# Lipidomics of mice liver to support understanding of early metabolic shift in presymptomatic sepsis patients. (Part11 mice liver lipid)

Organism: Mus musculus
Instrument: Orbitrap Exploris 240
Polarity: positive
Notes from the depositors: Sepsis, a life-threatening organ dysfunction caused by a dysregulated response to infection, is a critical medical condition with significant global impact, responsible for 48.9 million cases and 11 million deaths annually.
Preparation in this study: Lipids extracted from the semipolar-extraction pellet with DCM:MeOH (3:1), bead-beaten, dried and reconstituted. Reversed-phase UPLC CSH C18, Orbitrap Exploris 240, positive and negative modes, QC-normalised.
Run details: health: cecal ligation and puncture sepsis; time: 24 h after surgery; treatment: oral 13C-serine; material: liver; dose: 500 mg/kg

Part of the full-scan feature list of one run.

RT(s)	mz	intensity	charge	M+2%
69	295.227	1.3e5	-	-
69	482.324	3.8e5	1	-
69	349.295	2.3e5	-	-
69	366.322	1.3e5	1	-
70	600.468	1.8e5	1	-
71	366.336	5.5e5	1	-
71	428.353	1.7e5	1	-
73	508.340	1.6e5	1	-
73	301.216	1.3e5	-	-
74	300.290	1.1e6	1	14
74	302.224	3.9e5	1	-
75	458.348	2.2e5	1	-
75	776.573	1.2e5	1	-
76	414.322	3.4e5	1	-
76	732.547	1.8e5	1	-
76	397.295	1.3e5	-	-
77	284.331	2.1e5	1	-
77	330.337	4.2e5	1	-
77	688.520	2.6e5	1	-
77	417.337	1.4e5	-	-
78	370.295	5.7e5	1	-
78	572.372	2.9e5	1	-
78	227.128	1.8e5	-	-
79	398.327	1.8e5	1	-
79	293.248	1.3e5	-	-
79	644.494	3.3e5	1	-
79	326.269	1.3e5	-	-
80	442.368	7.4e5	1	-
80	580.361	4.6e5	1	-
80	544.338	3.2e5	1	-
80	331.225	1.3e5	-	-
81	534.296	1.1e6	-	-
81	580.292	1.1e6	1	-
81	606.296	8.8e5	1	-
81	302.305	7.4e5	-	-
81	317.247	7.2e5	1	-
81	600.468	5.4e5	1	-
81	650.439	5.3e5	1	-
81	357.240	5.0e5	1	-
81	650.265	4.8e5	-	-
81	285.221	3.6e5	-	-
81	478.330	2.9e5	-	-
81	429.089	2.7e5	-	-
81	303.309	2.6e5	-	-
81	710.250	2.6e5	-	-
81	515.313	2.5e5	-	-
81	380.316	2.3e5	-	-
81	371.241	2.1e5	-	-
81	632.255	2.1e5	-	-
81	602.275	2.0e5	-	-
81	350.254	1.9e5	-	-
81	616.288	1.9e5	-	-
81	622.271	1.8e5	-	-
81	636.388	1.7e5	-	-
81	648.278	1.5e5	-	-
81	226.159	1.3e5	-	-
81	363.310	1.3e5	-	-
81	309.623	1.3e5	-	-
81	300.916	1.2e5	-	-
81	594.376	3.9e5	-	-
81	648.343	2.0e5	-	-
81	716.266	1.9e5	-	-
81	658.510	1.6e5	-	-
81	586.308	1.5e5	-	-
81	570.264	1.5e5	-	-
81	702.537	1.4e5	-	-
81	664.246	1.4e5	-	-
82	556.442	5.3e5	1	-
82	674.439	1.8e5	-	-
82	538.309	1.6e5	-	-
82	309.243	1.3e5	-	-
83	239.149	1.2e5	-	-
83	270.315	4.0e5	-	-
83	282.905	3.7e5	-	-
83	242.121	1.6e5	-	-
84	512.416	5.6e5	1	-
84	219.174	2.3e5	-	-
85	528.392	6.3e5	-	-
85	436.282	5.1e5	1	-
85	476.275	5.1e5	1	-
85	538.245	4.6e5	1	-
85	548.371	2.8e5	1	-
85	614.484	2.8e5	1	-
85	560.227	2.7e5	-	-
85	498.257	2.4e5	-	-
85	622.198	2.3e5	-	-
85	551.381	2.2e5	-	-
85	225.131	1.8e5	-	-
85	462.147	1.6e5	-	-
85	313.274	1.3e5	-	-
85	227.040	1.2e5	-	-
85	342.337	1.1e6	1	-
85	281.051	1.1e6	1	19
85	225.043	1.1e6	-	-
85	225.060	1.1e6	-	-
85	300.061	9.6e5	-	-
85	467.125	7.7e5	1	-
85	301.058	7.1e5	-	-
85	494.173	5.7e5	1	23
85	429.089	5.7e5	-	-
